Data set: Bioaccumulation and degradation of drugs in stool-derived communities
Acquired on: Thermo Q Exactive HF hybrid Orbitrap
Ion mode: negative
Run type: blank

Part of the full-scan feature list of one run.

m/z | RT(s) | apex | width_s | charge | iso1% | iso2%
233.9300 | 20 | 2.5e5 | 2 | - | - | -
129.9356 | 20 | 2.3e5 | 2 | - | - | -
239.9030 | 20 | 1.9e5 | 2 | - | - | -
189.9312 | 20 | 1.9e5 | 9 | - | - | -
116.9201 | 20 | 1.7e5 | 1 | - | - | -
290.8540 | 20 | 1.6e5 | 1 | - | - | -
390.8706 | 20 | 1.6e5 | 1 | - | - | -
188.9409 | 20 | 1.6e5 | 1 | - | - | -
117.0742 | 20 | 1.6e5 | 1 | - | - | -
136.9090 | 20 | 1.6e5 | 3 | - | - | -
285.9087 | 20 | 1.5e5 | 6 | - | - | -
134.0465 | 20 | 1.5e5 | 54 | - | - | -
275.8797 | 20 | 1.4e5 | 1 | - | - | -
307.8562 | 20 | 1.4e5 | 2 | - | - | -
221.9027 | 20 | 1.3e5 | 2 | - | - | -
320.8645 | 20 | 1.3e5 | 1 | - | - | -
339.8386 | 20 | 1.2e5 | 1 | - | - | -
194.9239 | 20 | 1.2e5 | 4 | - | - | -
145.9229 | 20 | 1.1e5 | 1 | - | - | -
174.9257 | 20 | 1.0e5 | 2 | - | - | -
101.9329 | 20 | 1.0e5 | 2 | - | - | -
186.9334 | 20 | 9.9e4 | 2 | - | - | -
162.8385 | 20 | 8.6e4 | 2 | - | - | -
170.8702 | 20 | 8.5e4 | 2 | - | - | -
360.8812 | 20 | 8.5e4 | 2 | - | - | -
95.0242 | 20 | 8.1e4 | 3 | - | - | -
185.9470 | 20 | 7.8e4 | 1 | - | - | -
113.9254 | 20 | 7.1e4 | 2 | - | - | -
294.8309 | 20 | 7.0e4 | 1 | - | - | -
493.8196 | 20 | 6.8e4 | 2 | - | - | -
421.7975 | 20 | 6.8e4 | 1 | - | - | -
212.8816 | 20 | 5.9e4 | 2 | - | - | -
439.8080 | 20 | 5.5e4 | 1 | - | - | -
130.1122 | 20 | 5.5e4 | 2 | - | - | -
150.0012 | 20 | 5.5e4 | 2 | - | - | -
132.9227 | 20 | 5.0e4 | 2 | - | - | -
173.1039 | 20 | 4.7e4 | 2 | - | - | -
209.9267 | 20 | 4.5e4 | 2 | - | - | -
303.8616 | 20 | 4.4e4 | 1 | - | - | -
189.9399 | 20 | 3.9e4 | 2 | - | - | -
174.9556 | 20 | 3.2e4 | 2 | - | - | -
108.9348 | 20 | 2.9e4 | 2 | - | - | -
180.8991 | 21 | 2.7e5 | 3 | - | - | -
140.9854 | 21 | 1.7e5 | 3 | - | - | -
142.0503 | 21 | 1.2e5 | 4 | - | - | -
147.9384 | 21 | 1.0e5 | 4 | - | - | -
335.8913 | 21 | 9.3e4 | 3 | - | - | -
114.0188 | 21 | 8.0e4 | 4 | - | - | -
191.9280 | 21 | 7.9e4 | 4 | - | - | -
124.0396 | 21 | 6.7e4 | 4 | - | - | -
194.9051 | 21 | 6.4e4 | 2 | - | - | -
145.9299 | 21 | 6.2e4 | 3 | - | - | -
112.9810 | 21 | 6.0e4 | 3 | - | - | -
340.8536 | 21 | 6.0e4 | 2 | - | - | -
230.8818 | 21 | 5.4e4 | 1 | - | - | -
235.9082 | 21 | 5.4e4 | 1 | - | - | -
298.9434 | 21 | 5.3e4 | 3 | - | - | -
135.0099 | 21 | 5.2e4 | 2 | - | - | -
98.9383 | 21 | 5.1e4 | 2 | - | - | -
335.8621 | 21 | 4.8e4 | 2 | - | - | -
225.0613 | 21 | 4.8e4 | 3 | - | - | -
310.8597 | 21 | 4.7e4 | 2 | - | - | -
104.0246 | 21 | 4.3e4 | 2 | - | - | -
148.9423 | 21 | 4.3e4 | 2 | - | - | -
112.9891 | 21 | 4.2e4 | 3 | - | - | -
347.8720 | 21 | 4.0e4 | 1 | - | - | -
118.0403 | 21 | 3.8e4 | 1 | - | - | -
146.0242 | 21 | 3.3e4 | 2 | - | - | -
212.9158 | 21 | 3.2e4 | 1 | - | - | -
340.8359 | 21 | 2.1e5 | 3 | 1 | 22 | -
228.0699 | 21 | 1.4e5 | 13 | - | - | -
482.7895 | 21 | 8.6e4 | 2 | - | - | -
195.0296 | 21 | 8.6e4 | 2 | - | - | -
326.8302 | 21 | 8.1e4 | 2 | - | - | -
404.8465 | 21 | 6.0e4 | 2 | - | - | -
210.9996 | 21 | 5.9e4 | 3 | - | - | -
161.0450 | 21 | 5.6e4 | 3 | - | - | -
384.8460 | 21 | 5.6e4 | 2 | - | - | -
149.9939 | 21 | 5.2e4 | 3 | - | - | -
109.0399 | 21 | 4.7e4 | 3 | - | - | -
122.0240 | 21 | 4.1e4 | 3 | - | - | -
172.0974 | 21 | 4.1e4 | 3 | - | - | -
155.8735 | 21 | 3.9e4 | 2 | - | - | -
184.0070 | 21 | 3.9e4 | 2 | - | - | -
581.5263 | 21 | 3.8e4 | 2 | - | - | -
369.0187 | 21 | 3.7e4 | 2 | - | - | -
215.0511 | 21 | 3.6e4 | 2 | - | - | -
96.0082 | 21 | 3.5e4 | 3 | - | - | -
484.7905 | 21 | 3.4e4 | 1 | - | - | -
180.0272 | 21 | 3.2e4 | 2 | - | - | -
334.8638 | 22 | 1.2e5 | 3 | - | - | -
160.8415 | 22 | 9.7e4 | 2 | - | - | -
276.0179 | 22 | 9.0e4 | 3 | - | - | -
182.8962 | 22 | 8.9e4 | 2 | - | - | -
233.9705 | 22 | 6.7e4 | 3 | - | - | -
137.0350 | 22 | 5.7e4 | 3 | - | - | -
376.8124 | 22 | 5.4e4 | 2 | - | - | -
200.9977 | 22 | 5.0e4 | 3 | - | - | -
262.0024 | 22 | 4.9e4 | 3 | - | - | -
139.0142 | 22 | 4.8e4 | 2 | - | - | -
229.0093 | 22 | 4.5e4 | 3 | - | - | -
185.0027 | 22 | 4.5e4 | 2 | - | - | -
138.9062 | 22 | 4.3e4 | 2 | - | - | -
279.0086 | 22 | 3.9e4 | 3 | - | - | -
109.0287 | 22 | 3.8e4 | 3 | - | - | -
92.9191 | 22 | 3.7e4 | 2 | - | - | -
106.0402 | 22 | 3.5e4 | 2 | - | - | -
403.0214 | 22 | 3.3e4 | 2 | - | - | -
146.9713 | 22 | 7.3e4 | 4 | - | - | -
655.4222 | 22 | 7.1e4 | 2 | - | - | -
187.0182 | 22 | 6.3e4 | 3 | - | - | -
129.0298 | 22 | 6.1e4 | 3 | - | - | -
222.9996 | 22 | 5.9e4 | 3 | - | - | -
170.9869 | 22 | 5.8e4 | 3 | - | - | -
180.0661 | 22 | 5.4e4 | 3 | - | - | -
187.1084 | 22 | 5.0e4 | 3 | - | - | -
367.0211 | 22 | 5.0e4 | 2 | - | - | -
207.1388 | 22 | 4.9e4 | 2 | - | - | -
229.1556 | 22 | 4.3e4 | 3 | - | - | -
311.0151 | 22 | 3.9e4 | 2 | - | - | -
222.9833 | 22 | 3.9e4 | 2 | - | - | -
231.8709 | 22 | 3.8e4 | 3 | - | - | -
140.0346 | 22 | 3.8e4 | 2 | - | - | -
254.9898 | 22 | 3.8e4 | 2 | - | - | -
299.0326 | 22 | 3.6e4 | 2 | - | - | -
437.0236 | 22 | 3.5e4 | 2 | - | - | -
603.3781 | 22 | 2.6e5 | 2 | 1 | 40 | -
250.1450 | 22 | 2.0e5 | 2 | - | - | -
194.9881 | 22 | 1.2e5 | 78 | - | - | -
173.0024 | 22 | 7.4e4 | 3 | - | - | -
182.9880 | 22 | 6.6e4 | 3 | - | - | -
149.0023 | 22 | 6.3e4 | 3 | - | - | -
307.0197 | 22 | 4.2e4 | 2 | - | - | -
295.0206 | 22 | 3.6e4 | 2 | - | - | -
243.0067 | 22 | 3.4e4 | 2 | - | - | -
583.3866 | 23 | 2.0e5 | 3 | 1 | 41 | -
130.9918 | 23 | 1.6e5 | 7 | - | - | -
152.9963 | 23 | 1.0e5 | 4 | - | - | -
335.0337 | 23 | 9.9e4 | 3 | - | - | -
224.9990 | 23 | 9.3e4 | 3 | - | - | -
308.9985 | 23 | 6.3e4 | 4 | - | - | -
429.0370 | 23 | 5.6e4 | 3 | - | - | -
183.0818 | 23 | 5.1e4 | 3 | - | - | -
223.1338 | 23 | 1.7e5 | 1 | - | - | -
205.0088 | 23 | 1.0e5 | 26 | - | - | -
495.3701 | 23 | 9.8e4 | 2 | - | - | -
317.0231 | 23 | 6.5e4 | 3 | - | - | -
373.0112 | 23 | 6.4e4 | 3 | - | - | -
467.3744 | 24 | 2.5e5 | 2 | - | - | -
498.2293 | 24 | 2.3e5 | 2 | - | - | -
439.3796 | 24 | 1.9e5 | 2 | - | - | -
409.2963 | 24 | 1.9e5 | 2 | - | - | -
395.2750 | 24 | 1.7e5 | 2 | - | - | -
265.1482 | 24 | 1.6e5 | 4 | - | - | -
395.2441 | 24 | 1.6e5 | 2 | - | - | -
337.0296 | 24 | 1.6e5 | 6 | - | - | -
162.9818 | 24 | 1.2e5 | 7 | - | - | -
505.2660 | 24 | 1.1e5 | 3 | - | - | -
339.2177 | 24 | 2.3e5 | 2 | - | - | -
411.3122 | 24 | 2.2e5 | 2 | - | - | -
339.1451 | 24 | 2.1e5 | 2 | - | - | -
385.2968 | 24 | 1.8e5 | 2 | - | - | -
281.1395 | 24 | 1.2e5 | 2 | - | - | -
363.0288 | 24 | 8.1e4 | 11 | - | - | -
435.1876 | 25 | 2.6e5 | 2 | - | - | -
415.1978 | 25 | 2.4e5 | 3 | - | - | -
459.2240 | 25 | 2.2e5 | 3 | - | - | -
383.2441 | 25 | 2.2e5 | 2 | - | - | -
339.1813 | 25 | 2.1e5 | 2 | - | - | -
195.1022 | 25 | 2.1e5 | 2 | - | - | -
399.2025 | 25 | 2.1e5 | 2 | - | - | -
415.2344 | 25 | 2.1e5 | 3 | - | - | -
419.2291 | 25 | 2.0e5 | 3 | - | - | -
429.2131 | 25 | 2.0e5 | 3 | - | - | -
461.2401 | 25 | 2.0e5 | 3 | - | - | -
383.3171 | 25 | 1.9e5 | 1 | - | - | -
325.1660 | 25 | 1.8e5 | 2 | - | - | -
373.2233 | 25 | 1.7e5 | 3 | - | - | -
399.2391 | 25 | 1.7e5 | 2 | - | - | -
369.2283 | 25 | 1.7e5 | 2 | - | - | -
445.2082 | 25 | 1.6e5 | 3 | - | - | -
441.3227 | 25 | 1.6e5 | 2 | - | - | -
267.1239 | 25 | 1.6e5 | 2 | - | - | -
385.2234 | 25 | 1.6e5 | 3 | - | - | -
413.1817 | 25 | 1.5e5 | 3 | - | - | -
397.2599 | 25 | 1.5e5 | 2 | - | - | -
371.2442 | 25 | 1.5e5 | 2 | - | - | -
345.1192 | 25 | 1.5e5 | 3 | - | - | -
413.2182 | 25 | 1.5e5 | 1 | - | - | -
473.2397 | 25 | 1.5e5 | 2 | - | - | -
311.1141 | 25 | 1.4e5 | 2 | - | - | -
369.1557 | 25 | 1.4e5 | 2 | - | - | -
319.0387 | 25 | 1.4e5 | 6 | - | - | -
429.2497 | 25 | 1.4e5 | 3 | - | - | -
449.2036 | 25 | 1.3e5 | 3 | - | - | -
355.0203 | 25 | 1.2e5 | 6 | - | - | -
443.2291 | 25 | 1.2e5 | 3 | - | - | -
463.2195 | 25 | 1.2e5 | 3 | - | - | -
369.0358 | 25 | 1.1e5 | 6 | - | - | -
173.0450 | 25 | 1.0e5 | 2 | - | - | -
